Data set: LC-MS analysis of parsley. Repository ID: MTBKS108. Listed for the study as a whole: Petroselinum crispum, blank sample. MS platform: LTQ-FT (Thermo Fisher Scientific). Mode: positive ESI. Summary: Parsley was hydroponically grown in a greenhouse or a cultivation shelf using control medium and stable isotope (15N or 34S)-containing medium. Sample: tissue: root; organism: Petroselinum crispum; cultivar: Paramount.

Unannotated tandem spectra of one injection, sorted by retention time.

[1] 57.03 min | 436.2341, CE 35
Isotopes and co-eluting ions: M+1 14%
# vs, 50-100%
353.1013	417.3298	418.3504	420.3827
# s, 20-50%
174.0114
# w, 0-5%
271.1430	300.0641	327.9335	335.0851	345.7776	363.0450	387.2882	389.9819	407.2951

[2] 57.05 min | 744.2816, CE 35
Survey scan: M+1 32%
# vs, 50-100%
726.3097
# s, 20-50%
597.3484	615.2877	725.4241
# m, 5-20%
596.5895	614.5623	669.4493
# w, 0-5%
451.3307	494.3498	579.3098	651.3033	708.4396

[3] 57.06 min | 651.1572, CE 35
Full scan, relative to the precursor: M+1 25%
# vs, 50-100%
271.1908	519.2248
# m, 5-20%
565.1398
# w, 0-5%
433.1800	475.1920

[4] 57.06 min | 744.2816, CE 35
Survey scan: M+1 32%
# vs, 50-100%
726.2792
# s, 20-50%
597.2856	615.2834	727.2709
# m, 5-20%
598.3228	616.3350
# w, 0-5%
579.3436	651.3710	669.3521	708.3120

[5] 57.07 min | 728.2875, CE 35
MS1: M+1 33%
# vs, 50-100%
419.2983
# m, 5-20%
420.3014	581.2949	599.1909	610.2656
# w, 0-5%
301.2425	582.2883	653.2621	710.3371

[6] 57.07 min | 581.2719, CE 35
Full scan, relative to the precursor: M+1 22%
# vs, 50-100%
563.3408
# s, 20-50%
427.2995
# m, 5-20%
409.3476	545.3125	562.4819
# w, 0-5%
521.3447	564.3616

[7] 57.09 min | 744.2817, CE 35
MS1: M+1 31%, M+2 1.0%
# vs, 50-100%
597.3134	726.3222
# s, 20-50%
615.4020	725.4362
# m, 5-20%
579.4023	596.4915	614.4536	669.3948	708.3898
# w, 0-5%
451.2932	469.3569	494.2285	512.3090	651.3506

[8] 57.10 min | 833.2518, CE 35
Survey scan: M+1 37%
# vs, 50-100%
271.0670	519.2192
# m, 5-20%
433.1945	703.4628	800.3798
# w, 0-5%
585.2630	814.2319	815.2642

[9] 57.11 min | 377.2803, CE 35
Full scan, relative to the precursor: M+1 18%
# vs, 50-100%
305.2456
# s, 20-50%
359.3506
# w, 0-5%
237.1136	300.3098	342.3074	360.3401

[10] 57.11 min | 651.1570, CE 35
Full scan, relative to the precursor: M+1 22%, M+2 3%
# vs, 50-100%
271.0883	519.1600
# m, 5-20%
433.1580	565.1849
# w, 0-5%
403.1995	475.1776	632.3149

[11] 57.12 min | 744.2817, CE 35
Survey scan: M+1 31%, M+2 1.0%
# vs, 50-100%
615.2733	726.2686
# s, 20-50%
597.2726	727.2947
# m, 5-20%
579.2932	598.3292	616.3026	669.3467	708.3043
# w, 0-5%
451.2465	494.2265	512.3323	651.2423	709.3557

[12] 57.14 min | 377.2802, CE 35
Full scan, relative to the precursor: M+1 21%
# vs, 50-100%
305.2905
# s, 20-50%
359.3472
# m, 5-20%
342.3272
# w, 0-5%
300.3209	360.3383

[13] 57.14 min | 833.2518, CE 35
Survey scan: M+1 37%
# vs, 50-100%
271.1844	519.1328
# m, 5-20%
433.1494	585.3438	703.2830
# w, 0-5%
475.1380	685.3288	800.3469	814.3529	815.3284

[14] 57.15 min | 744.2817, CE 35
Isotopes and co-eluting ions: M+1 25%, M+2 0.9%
# vs, 50-100%
597.3026	615.3083	726.3028
# s, 20-50%
725.4355
# m, 5-20%
451.2962	579.5098	596.4330	614.4791	669.3727	708.4069
# w, 0-5%
469.3471	512.3651	578.8941	651.2773

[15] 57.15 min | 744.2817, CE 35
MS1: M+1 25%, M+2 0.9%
# vs, 50-100%
615.2972	726.2740
# s, 20-50%
597.2969	616.3909	727.2822
# m, 5-20%
579.3192	598.3238	669.3795	708.3149
# w, 0-5%
469.1392	512.2219	651.3020	670.4166	709.3817

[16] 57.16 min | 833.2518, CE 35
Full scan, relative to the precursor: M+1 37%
# vs, 50-100%
271.0614	519.1680
# m, 5-20%
272.1291	433.1433	520.2038
# w, 0-5%
475.2491	501.0703	585.2558	747.3691	815.2827

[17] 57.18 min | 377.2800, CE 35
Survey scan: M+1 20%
# vs, 50-100%
305.2819
# s, 20-50%
359.3358
# m, 5-20%
342.2847	360.2918
# w, 0-5%
237.2864

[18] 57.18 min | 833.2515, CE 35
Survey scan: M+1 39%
# vs, 50-100%
271.0754	519.1477
# m, 5-20%
433.1656	585.2437	703.3158
# w, 0-5%
475.2625	671.2394	800.3900

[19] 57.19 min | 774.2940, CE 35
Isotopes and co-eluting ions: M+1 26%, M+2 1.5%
# vs, 50-100%
742.2722
# s, 20-50%
724.2901	756.4266
# m, 5-20%
627.3181	645.3211	755.6928
# w, 0-5%
271.1625	433.2416	595.4509	609.3052	613.3387	638.4310	699.4270	738.4271

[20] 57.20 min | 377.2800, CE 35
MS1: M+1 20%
# vs, 50-100%
305.2968
# s, 20-50%
306.2876	359.3243
# m, 5-20%
360.3252
# w, 0-5%
237.1486	300.3097	342.2825

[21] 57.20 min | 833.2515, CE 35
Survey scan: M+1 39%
# vs, 50-100%
271.0494	519.1341
# m, 5-20%
272.1330	433.1467	520.2416
# w, 0-5%
475.2079	585.2491	704.2095	815.4086	816.4184

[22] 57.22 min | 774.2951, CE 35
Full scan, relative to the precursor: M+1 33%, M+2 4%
# vs, 50-100%
742.1460
# s, 20-50%
756.3005
# m, 5-20%
627.3641	645.3848	724.3690
# w, 0-5%
271.1675	567.3575	595.2408	609.2540	613.2532	699.4390	723.3448	738.2477	755.4064

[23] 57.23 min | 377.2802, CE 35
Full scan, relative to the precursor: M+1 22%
# vs, 50-100%
305.2747
# s, 20-50%
306.3130	359.3080
# m, 5-20%
360.3115
# w, 0-5%
237.1730	300.3366	342.2881

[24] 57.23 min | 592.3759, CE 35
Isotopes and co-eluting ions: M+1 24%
# vs, 50-100%
302.2418	328.2955	574.4270
# s, 20-50%
177.0159
# m, 5-20%
245.9369	274.2546	284.2988	310.2993	347.3971	400.2772	416.4654	481.4371
# w, 0-5%
277.0602	398.4601

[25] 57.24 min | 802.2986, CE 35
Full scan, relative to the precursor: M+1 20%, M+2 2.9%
# vs, 50-100%
655.3214	784.3835
# s, 20-50%
580.3477	673.2922
# m, 5-20%
277.2562	343.1177	379.2244	457.2618	627.3898	637.4340	654.5523	672.1597	783.6298
# w, 0-5%
552.2550

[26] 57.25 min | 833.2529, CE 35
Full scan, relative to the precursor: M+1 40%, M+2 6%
# vs, 50-100%
271.0549	519.1453
# m, 5-20%
272.1920	433.1414	520.1720	585.2056
# w, 0-5%
313.1905	475.1111	704.3435	705.3999	815.2938	816.3753

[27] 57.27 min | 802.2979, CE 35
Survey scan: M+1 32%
# vs, 50-100%
655.2273	784.5185
# s, 20-50%
673.2829	783.8448
# m, 5-20%
277.2433	343.2606	457.1799	580.2824	627.3939	637.3181	672.5192
# w, 0-5%
379.2023	508.2457	552.4063

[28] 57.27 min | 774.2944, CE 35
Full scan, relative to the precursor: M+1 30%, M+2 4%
# vs, 50-100%
742.2836
# s, 20-50%
724.2573	756.3804
# m, 5-20%
627.3458	645.3575	738.2480	741.6176	755.7563
# w, 0-5%
567.3350	595.3982	609.3159	613.4337	699.3947

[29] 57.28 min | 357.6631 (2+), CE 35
# vs, 50-100%
320.1810	349.2420	585.3739
# s, 20-50%
129.9890	284.6538	293.1436	325.9887
# m, 5-20%
319.3857	339.2733	348.4108	439.4066	482.3749	583.3604	584.6976

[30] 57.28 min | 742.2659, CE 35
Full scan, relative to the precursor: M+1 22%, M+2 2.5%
# vs, 50-100%
595.2951	613.2300	724.3890
# s, 20-50%
667.3725
# m, 5-20%
433.3754	510.3237	572.2264	649.1660	723.3151
# w, 0-5%
341.2660	445.1801	449.2007	577.3733	706.3708
